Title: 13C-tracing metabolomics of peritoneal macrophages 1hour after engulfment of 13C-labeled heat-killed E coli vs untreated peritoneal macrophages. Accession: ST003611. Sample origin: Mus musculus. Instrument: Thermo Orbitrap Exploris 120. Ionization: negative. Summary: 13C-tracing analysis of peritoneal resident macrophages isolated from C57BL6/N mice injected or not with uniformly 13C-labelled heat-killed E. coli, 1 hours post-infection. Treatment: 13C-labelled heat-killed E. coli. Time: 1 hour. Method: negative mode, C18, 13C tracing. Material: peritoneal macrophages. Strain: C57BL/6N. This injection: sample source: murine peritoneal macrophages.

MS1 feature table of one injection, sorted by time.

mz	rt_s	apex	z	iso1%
201.026	23	1.5e5	-	-
78.919	23	9.8e5	-	-
126.965	24	7.9e5	-	-
114.934	24	1.7e5	-	-
129.056	24	1.6e5	-	-
134.895	24	3.4e5	-	-
120.032	24	1.9e5	-	-
126.965	25	7.9e5	-	-
127.001	25	3.6e5	-	-
89.024	25	2.4e5	-	-
126.905	25	2.2e5	-	-
78.919	25	9.3e5	-	-
127.001	25	4.3e5	-	-
115.076	25	1.2e5	-	-
141.017	26	9.5e5	-	-
217.003	26	6.8e5	-	-
126.965	27	7.8e5	-	-
134.895	27	4.8e5	-	-
112.986	28	1.9e5	-	-
118.927	28	8.9e4	-	-
126.965	28	7.9e5	-	-
134.895	28	4.5e5	-	-
129.056	28	1.6e5	-	-
141.017	29	9.7e5	-	-
132.923	29	1.4e5	-	-
201.026	30	1.7e5	-	-
134.895	30	4.5e5	-	-
126.965	30	8.7e5	-	-
83.025	30	5.0e5	-	-
117.929	30	4.5e5	-	-
114.934	30	1.9e5	-	-
68.014	30	1.8e5	-	-
112.052	30	1.2e5	-	-
365.988	30	8.4e4	-	-
157.123	30	2.7e5	-	-
89.024	30	2.5e5	-	-
126.905	30	2.2e5	-	-
217.854	30	2.2e5	-	-
214.859	30	1.0e5	-	-
172.998	31	9.6e5	2	13
158.939	31	1.7e5	-	-
335.048	31	1.5e5	-	-
464.939	31	1.3e5	1	29
446.928	31	1.3e5	-	-
462.944	31	1.1e5	-	-
716.996	31	8.3e4	1	73
350.996	31	6.9e5	-	-
368.985	31	6.7e5	1	7
695.014	31	3.2e5	1	71
444.971	31	2.4e5	-	-
188.972	31	1.6e5	-	-
677.041	31	1.4e5	-	-
100.934	31	1.2e5	-	-
152.986	31	1.2e5	-	-
345.995	31	9.2e4	-	-
446.966	31	9.0e4	-	-
173.996	31	3.6e5	-	-
89.024	31	2.7e5	-	-
369.983	31	2.1e5	1	10
351.012	31	1.6e5	-	-
345.003	31	1.3e5	-	-
143.916	31	9.4e4	-	-
315.042	32	5.3e5	1	11
352.996	32	7.2e5	-	-
146.046	32	4.4e5	-	-
354.994	32	3.9e5	-	-
356.993	32	2.7e5	-	-
258.016	32	8.0e4	-	-
126.965	33	9.3e5	-	-
353.995	33	9.0e5	1	9
168.832	33	6.2e5	-	-
391.009	33	3.0e5	-	-
192.959	33	1.9e5	-	-
210.931	33	1.8e5	-	-
420.927	33	1.2e5	-	-
299.008	33	1.1e5	-	-
180.860	33	1.0e5	-	-
373.979	33	8.5e4	-	-
177.860	33	7.9e4	-	-
174.041	33	9.4e5	-	-
167.834	33	9.0e5	-	-
166.837	33	8.4e5	-	-
92.928	33	6.9e5	-	-
215.067	33	6.3e5	1	8
389.051	33	5.9e5	-	-
259.022	33	5.0e5	-	-
261.073	33	3.7e5	-	-
427.007	33	3.4e5	-	-
510.244	33	3.2e5	-	-
245.103	33	3.1e5	-	-
509.241	33	2.7e5	-	-
187.098	33	2.5e5	-	-
377.086	33	2.4e5	-	-
289.996	33	2.3e5	1	20
182.997	33	2.1e5	-	-
274.872	33	2.0e5	-	-
201.077	33	1.7e5	-	-
466.962	33	1.7e5	1	34
161.842	33	1.7e5	-	-
449.974	33	1.6e5	-	-
508.237	33	1.5e5	-	-
346.992	33	1.4e5	-	-
173.082	33	1.2e5	-	-
289.068	33	1.1e5	-	-
268.916	33	1.1e5	-	-
351.003	33	1.1e5	-	-
718.374	33	1.1e5	-	-
189.077	33	1.0e5	-	-
379.083	33	9.9e4	-	-
208.935	33	9.8e4	-	-
259.119	33	9.6e4	-	-
290.082	33	9.3e4	-	-
169.831	33	8.7e4	-	-
247.082	33	8.2e4	-	-
245.067	33	8.0e4	-	-
184.986	33	7.9e5	-	-
117.019	33	6.6e5	-	-
174.827	33	6.1e5	-	-
94.925	33	4.6e5	-	-
173.046	33	4.0e5	-	-
446.975	33	3.8e5	-	-
146.867	33	3.2e5	-	-
145.051	33	3.2e5	-	-
112.937	33	2.9e5	-	-
360.070	33	2.9e5	-	-
445.977	33	2.9e5	-	-
159.066	33	2.8e5	-	-
187.061	33	2.6e5	-	-
231.087	33	2.5e5	-	-
224.843	33	2.5e5	-	-
129.019	33	2.5e5	-	-
542.957	33	2.4e5	1	45
215.092	33	2.3e5	-	-
266.968	33	2.1e5	-	-
245.043	33	1.9e5	-	-
226.840	33	1.7e5	-	-
190.862	33	1.4e5	-	-
171.831	33	1.3e5	-	-
205.072	33	1.3e5	-	-
251.063	33	1.1e5	-	-
221.845	33	1.1e5	-	-
152.886	33	1.1e5	-	-
154.975	33	1.1e5	-	-
229.072	33	1.0e5	-	-
640.140	33	1.0e5	-	-
259.082	33	9.5e4	-	-
313.044	33	9.1e4	-	-
356.999	33	9.0e4	-	-
116.035	33	9.0e4	-	-
171.066	33	8.7e4	-	-
255.087	33	8.5e4	-	-
488.986	33	8.3e4	-	-
178.859	33	7.9e4	-	-
215.056	33	7.9e4	-	-
191.020	33	8.4e5	1	9
308.099	33	7.4e5	-	-
154.928	33	7.1e5	-	-
164.838	33	5.9e5	-	-
188.866	33	5.7e5	-	-
151.063	33	5.6e5	-	-
206.870	33	5.2e5	-	-
178.884	33	5.2e5	-	-
158.925	33	5.0e5	-	-
150.890	33	4.9e5	-	-
158.939	33	4.8e5	-	-
254.913	33	4.3e5	-	-
149.056	33	4.2e5	-	-
169.834	33	4.2e5	-	-
219.087	33	3.9e5	-	-
198.893	33	3.6e5	-	-
225.841	33	3.5e5	-	-
208.867	33	3.3e5	-	-
189.864	33	3.2e5	-	-
161.046	33	3.2e5	-	-
147.030	33	3.1e5	-	-
233.078	33	3.1e5	-	-
138.890	33	3.0e5	-	-
288.778	33	3.0e5	-	-
156.925	33	3.0e5	-	-
144.870	33	2.8e5	-	-
229.012	33	2.8e5	-	-
179.892	33	2.6e5	-	-
166.975	33	2.6e5	-	-
203.092	33	2.4e5	-	-
227.838	33	2.3e5	-	-
99.926	33	2.3e5	-	-
286.843	33	2.2e5	-	-
72.993	33	2.1e5	-	-
167.997	33	2.1e5	-	-
190.861	33	1.9e5	-	-
268.870	33	1.8e5	-	-
118.900	33	1.7e5	-	-
244.023	33	1.7e5	-	-
180.900	33	1.7e5	-	-
186.887	33	1.6e5	-	-
203.056	33	1.6e5	-	-
193.035	33	1.6e5	-	-
203.067	33	1.5e5	-	-
273.098	33	1.5e5	-	-
103.004	33	1.5e5	-	-
